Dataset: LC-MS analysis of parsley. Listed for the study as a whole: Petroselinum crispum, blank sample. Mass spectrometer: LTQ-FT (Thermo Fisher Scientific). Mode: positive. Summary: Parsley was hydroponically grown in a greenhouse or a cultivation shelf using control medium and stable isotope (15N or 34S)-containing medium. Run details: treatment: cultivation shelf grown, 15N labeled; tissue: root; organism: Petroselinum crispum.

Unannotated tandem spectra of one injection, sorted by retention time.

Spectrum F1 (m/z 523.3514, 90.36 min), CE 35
top [above 50% of base peak]:
185.0724 505.4396
mid [4-15%]:
184.1541

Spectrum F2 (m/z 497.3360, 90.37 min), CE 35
top [above 50% of base peak]:
479.4203
high [15-50%]:
185.0057

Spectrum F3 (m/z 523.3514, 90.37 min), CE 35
top [above 50% of base peak]:
185.0539 505.4880
high [15-50%]:
506.5283
mid [4-15%]:
186.1330

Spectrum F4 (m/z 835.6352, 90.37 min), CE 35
top [above 50% of base peak]:
497.5007
mid [4-15%]:
419.3547 496.8038

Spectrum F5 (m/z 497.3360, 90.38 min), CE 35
top [above 50% of base peak]:
479.4895
high [15-50%]:
185.0373 480.4464

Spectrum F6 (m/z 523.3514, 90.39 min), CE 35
top [above 50% of base peak]:
185.0189 505.4473

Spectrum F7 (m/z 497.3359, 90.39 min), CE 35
top [above 50% of base peak]:
479.4281
high [15-50%]:
185.1050

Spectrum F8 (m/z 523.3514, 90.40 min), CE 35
top [above 50% of base peak]:
184.9975 505.4594
high [15-50%]:
506.4402
mid [4-15%]:
186.1211

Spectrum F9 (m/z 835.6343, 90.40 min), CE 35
top [above 50% of base peak]:
497.4404
mid [4-15%]:
419.4055

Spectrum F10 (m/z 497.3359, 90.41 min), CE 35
top [above 50% of base peak]:
479.4694
high [15-50%]:
185.0477 480.4618

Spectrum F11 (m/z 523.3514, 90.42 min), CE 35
top [above 50% of base peak]:
185.0157 505.4449

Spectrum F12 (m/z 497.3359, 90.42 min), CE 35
top [above 50% of base peak]:
479.4138
high [15-50%]:
185.0558

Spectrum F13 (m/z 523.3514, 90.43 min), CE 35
top [above 50% of base peak]:
185.0358 505.4485
high [15-50%]:
506.5073
mid [4-15%]:
186.1151

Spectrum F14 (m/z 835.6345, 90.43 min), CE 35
top [above 50% of base peak]:
497.4373
mid [4-15%]:
419.3569

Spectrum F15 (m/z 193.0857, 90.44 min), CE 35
top [above 50% of base peak]:
163.0335 165.0088
high [15-50%]:
135.0067
mid [4-15%]:
106.9067

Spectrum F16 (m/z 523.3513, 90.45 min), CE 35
top [above 50% of base peak]:
185.0001 505.4462

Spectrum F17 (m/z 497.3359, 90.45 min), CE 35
top [above 50% of base peak]:
479.3973
high [15-50%]:
185.1424

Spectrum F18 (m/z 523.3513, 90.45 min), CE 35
top [above 50% of base peak]:
185.0730 505.4545
high [15-50%]:
506.5690
mid [4-15%]:
186.0349

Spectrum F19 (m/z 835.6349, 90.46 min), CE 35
top [above 50% of base peak]:
497.4733
mid [4-15%]:
419.4443

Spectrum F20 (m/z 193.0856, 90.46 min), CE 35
top [above 50% of base peak]:
163.0053 165.0189
high [15-50%]:
135.0209
mid [4-15%]:
107.0287

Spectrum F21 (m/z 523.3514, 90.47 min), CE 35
top [above 50% of base peak]:
184.9787 505.5294

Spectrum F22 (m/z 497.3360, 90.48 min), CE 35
top [above 50% of base peak]:
479.4846
high [15-50%]:
185.0203
mid [4-15%]:
478.8193

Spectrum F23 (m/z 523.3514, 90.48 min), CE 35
top [above 50% of base peak]:
185.0110 505.4459
high [15-50%]:
506.4557
mid [4-15%]:
186.1344

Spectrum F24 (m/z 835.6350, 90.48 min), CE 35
top [above 50% of base peak]:
497.4280
mid [4-15%]:
419.3762

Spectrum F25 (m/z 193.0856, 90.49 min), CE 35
top [above 50% of base peak]:
162.9901 165.0015
high [15-50%]:
135.0206
mid [4-15%]:
107.0240

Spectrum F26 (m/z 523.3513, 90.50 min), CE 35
top [above 50% of base peak]:
185.1390 505.4117
mid [4-15%]:
184.1624

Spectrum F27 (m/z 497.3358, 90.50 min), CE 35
top [above 50% of base peak]:
479.5357
high [15-50%]:
184.9957

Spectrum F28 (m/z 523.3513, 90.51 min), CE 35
top [above 50% of base peak]:
185.0679 505.4951
high [15-50%]:
506.4444
mid [4-15%]:
186.1390

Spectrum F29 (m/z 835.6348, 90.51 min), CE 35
top [above 50% of base peak]:
497.4484
mid [4-15%]:
419.4520

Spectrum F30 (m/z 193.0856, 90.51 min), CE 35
top [above 50% of base peak]:
163.0212 165.0024
high [15-50%]:
135.0943
mid [4-15%]:
107.0439

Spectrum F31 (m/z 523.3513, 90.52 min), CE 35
top [above 50% of base peak]:
184.9967 505.4048

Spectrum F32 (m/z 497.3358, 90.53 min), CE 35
top [above 50% of base peak]:
479.4401
high [15-50%]:
185.1199

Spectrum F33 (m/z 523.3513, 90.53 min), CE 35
top [above 50% of base peak]:
185.0636 505.4675
high [15-50%]:
506.4818
mid [4-15%]:
186.0464

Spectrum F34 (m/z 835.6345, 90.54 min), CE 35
top [above 50% of base peak]:
497.4395
mid [4-15%]:
419.4534

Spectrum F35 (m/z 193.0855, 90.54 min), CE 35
top [above 50% of base peak]:
163.0452 164.9923
high [15-50%]:
134.9962
mid [4-15%]:
107.0260

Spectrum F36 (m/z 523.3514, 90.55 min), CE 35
top [above 50% of base peak]:
185.0052 505.4291

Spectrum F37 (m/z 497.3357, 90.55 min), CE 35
top [above 50% of base peak]:
479.4546
high [15-50%]:
185.0637

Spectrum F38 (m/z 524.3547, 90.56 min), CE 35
top [above 50% of base peak]:
185.0466 505.4869
high [15-50%]:
506.4933
mid [4-15%]:
186.0960

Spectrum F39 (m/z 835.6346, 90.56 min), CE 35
top [above 50% of base peak]:
497.4465
mid [4-15%]:
419.4658

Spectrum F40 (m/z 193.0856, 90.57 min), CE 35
top [above 50% of base peak]:
163.0215 165.0266
high [15-50%]:
135.0251
mid [4-15%]:
106.9850
